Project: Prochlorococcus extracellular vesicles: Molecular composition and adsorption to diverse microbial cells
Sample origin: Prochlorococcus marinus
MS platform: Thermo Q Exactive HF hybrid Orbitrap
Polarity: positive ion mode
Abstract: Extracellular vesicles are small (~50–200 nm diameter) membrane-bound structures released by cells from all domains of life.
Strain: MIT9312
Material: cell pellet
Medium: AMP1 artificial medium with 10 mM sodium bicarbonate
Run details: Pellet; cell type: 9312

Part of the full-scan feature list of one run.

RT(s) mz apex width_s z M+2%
1397 148.097 1.1e5 107 - -
1397 162.929 8.3e4 19 - -
1397 93.022 5.5e4 103 - -
1398 157.108 1.0e5 14 - -
1398 145.108 1.0e5 12 - -
1398 164.921 7.6e4 6 - -
1399 137.984 4.6e5 110 - -
1399 102.128 3.1e5 126 - -
1399 153.958 1.4e5 19 - -
1399 202.180 1.2e5 23 - -
1399 156.138 1.1e5 108 - -
1399 133.105 8.6e4 106 - -
1399 215.973 7.5e4 12 - -
1400 133.076 2.5e5 125 - -
1400 165.030 1.8e5 39 - -
1400 168.113 1.3e5 37 - -
1400 150.001 1.1e5 36 - -
1400 191.104 7.5e4 104 - -
1400 668.728 5.6e4 10 - -
1401 132.077 1.2e5 21 - -
1401 88.087 7.1e4 13 - -
1403 90.092 5.0e5 128 - -
1404 84.056 2.1e5 116 - -
1404 98.080 7.6e4 42 - -
1404 81.045 7.3e4 103 - -
1404 108.081 6.6e4 99 - -
1406 88.076 6.0e5 122 - -
1408 105.066 1.2e5 107 - -
1408 498.816 7.5e4 21 - -
1409 112.062 8.4e4 38 - -
1409 96.958 5.4e4 84 - -
1411 382.848 6.5e4 31 - -
1413 300.901 2.1e5 34 1 35
1413 260.909 9.6e4 18 - -
1414 366.873 1.4e5 30 1 37
1414 432.845 1.3e5 27 1 -
1414 448.819 6.7e4 25 - -
1414 316.877 6.5e4 40 - -
1414 216.085 6.2e4 41 - -
1414 235.963 6.1e4 50 - -
1414 482.842 6.0e4 25 - -
1415 171.113 4.9e5 119 - -
1415 171.149 3.3e5 119 - -
1416 416.871 1.1e5 29 1 -
1416 163.123 5.5e4 103 - -
1417 286.924 1.1e5 41 - -
1417 234.929 7.9e4 42 - -
1417 392.854 6.1e4 32 - -
1418 111.067 2.5e5 110 - -
1419 129.077 2.1e5 113 - -
1420 100.113 4.7e5 115 - -
1420 165.071 3.8e5 34 - -
1421 139.073 6.7e4 74 - -
1421 450.844 6.3e4 34 - -
1421 434.869 5.4e4 41 - -
1423 284.927 4.0e5 64 1 -
1423 202.922 1.2e5 60 - -
1423 384.872 1.1e5 46 - -
1424 276.886 7.5e4 50 - -
1425 165.077 8.4e4 102 - -
1425 370.894 6.6e4 73 - -
1426 218.955 3.0e5 88 - -
1426 220.953 8.5e4 74 - -
1428 288.924 7.8e4 86 - -
1429 350.899 1.9e5 38 - -
1429 250.988 1.5e5 103 - -
1430 368.897 1.5e5 74 - -
1433 304.922 1.2e5 82 - -
1433 303.926 9.8e4 82 - -
1435 260.912 1.3e5 78 - -
1436 244.935 1.7e5 85 - -
1436 219.956 9.8e4 72 - -
1436 285.961 9.2e4 89 - -
1436 369.898 6.5e4 67 - -
1440 302.925 2.4e5 83 - -
1444 128.118 1.9e5 7 - -
1446 139.123 5.5e4 99 - -
1450 220.990 1.6e5 85 - -
1450 184.075 1.5e5 95 - -
1451 243.207 1.4e5 104 - -
1452 176.093 4.8e5 113 - -
1452 125.045 8.2e4 89 - -
1454 270.279 2.5e5 89 1 -
1454 150.051 1.1e5 96 - -
1454 152.039 6.5e4 95 - -
1455 85.040 1.2e5 109 - -
1455 102.075 8.4e4 53 - -
1457 231.116 1.8e5 103 - -
1458 123.067 4.0e5 109 - -
1459 276.196 1.0e5 104 - -
1460 88.051 2.0e5 120 - -
1461 129.070 5.5e4 98 - -
1462 165.051 2.9e5 102 - -
1462 180.159 8.4e4 103 - -
1463 164.093 8.2e4 18 - -
1464 318.112 9.3e4 54 - -
1464 199.180 6.0e4 96 - -
1465 193.057 1.2e5 94 - -
1467 289.958 1.2e5 79 - -
1467 239.139 7.4e4 96 - -
1468 167.013 3.1e5 99 - -
1468 180.061 9.8e4 99 - -
1468 528.354 6.3e4 87 - -
1469 163.133 2.3e5 114 - -
1469 152.036 1.9e5 98 - -
1469 86.080 5.8e4 51 - -
1470 87.092 4.3e5 6 - -
1470 128.118 2.6e5 5 - -
1470 345.916 9.4e4 45 - -
1470 219.989 6.5e5 87 - -
1470 261.946 1.9e5 82 - -
1470 196.017 1.9e5 91 - -
1471 166.046 1.0e5 102 - -
1471 252.928 5.7e4 27 - -
1471 416.871 5.7e4 8 - -
1472 115.059 5.9e4 102 - -
1473 221.987 1.9e5 86 - -
1474 235.967 7.6e4 66 - -
1474 304.176 6.4e4 101 - -
1474 87.067 6.2e4 99 - -
1475 94.547 6.9e4 46 - -
1476 104.071 4.1e5 115 - -
1476 124.044 3.9e5 99 - -
1476 303.959 1.5e5 67 - -
1477 142.111 1.8e5 113 - -
1477 239.965 1.0e5 46 - -
1477 117.070 6.1e4 93 - -
1477 305.956 6.1e4 75 - -
1478 179.054 3.9e5 97 - -
1478 236.953 3.3e5 76 - -
1478 142.052 2.5e5 95 - -
1478 181.048 1.9e5 95 - -
1478 237.954 1.3e5 75 - -
1478 189.062 9.1e4 95 - -
1478 240.986 7.4e4 56 - -
1478 229.191 6.6e4 99 - -
1478 212.981 6.2e4 49 - -
1479 167.068 2.5e5 100 - -
1479 208.039 2.5e5 97 - -
1479 222.024 1.9e5 74 - -
1479 319.937 1.3e5 72 1 -
1479 536.166 8.8e4 105 - -
1479 126.041 6.5e4 89 - -
1479 586.904 6.3e4 65 - -
1480 143.048 3.0e5 97 - -
1480 193.063 1.3e5 99 - -
1480 124.038 6.2e4 96 - -
1481 128.118 2.4e5 4 - -
1482 267.976 1.6e5 75 - -
1482 210.072 9.0e4 86 - -
1485 271.008 7.0e4 56 - -
1485 115.095 6.6e4 103 - -
1486 143.011 1.2e5 91 - -
1486 183.078 1.2e5 100 - -
1487 182.031 2.9e5 77 - -
1487 200.042 2.6e5 68 - -
1487 157.028 1.4e5 93 - -
1487 179.997 8.1e4 70 - -
1487 203.007 7.7e4 78 - -
1487 337.935 5.9e4 54 - -
1487 186.961 5.4e4 75 - -
1488 97.992 4.4e5 96 - -
1488 223.987 1.8e5 76 - -
1488 199.006 1.6e5 70 - -
1489 183.028 3.4e5 71 - -
1489 82.014 2.8e5 100 - -
1489 140.021 2.1e5 95 - -
1489 437.997 6.2e4 40 - -
1489 523.895 5.9e4 46 - -
1490 153.033 2.2e5 99 - -
1490 314.002 1.6e5 59 - -
1490 338.342 1.2e5 75 - -
1491 237.001 2.3e5 76 - -
1491 223.021 2.0e5 77 1 -
1491 314.997 1.4e5 58 - -
1491 169.046 1.3e5 98 - -
1491 242.284 1.3e5 39 - -
1491 254.966 8.3e4 47 - -
1491 394.007 5.6e4 39 - -
1492 195.974 2.1e5 79 - -
1492 168.946 1.9e5 4 - -
1492 142.054 7.6e4 99 - -
1492 311.966 5.6e4 64 - -
1493 184.037 8.0e4 98 - -
1494 166.071 2.7e5 98 - -
1494 207.992 6.1e4 76 - -
1496 328.978 7.8e4 51 - -
1496 184.029 5.7e4 66 - -
1496 167.048 5.4e4 95 - -
1497 178.123 4.7e5 124 - -
1497 231.983 2.9e5 52 1 -
1497 194.059 1.9e5 99 - -
1497 138.027 1.1e5 98 - -
1497 222.057 6.6e4 66 - -
1497 352.980 5.9e4 41 - -
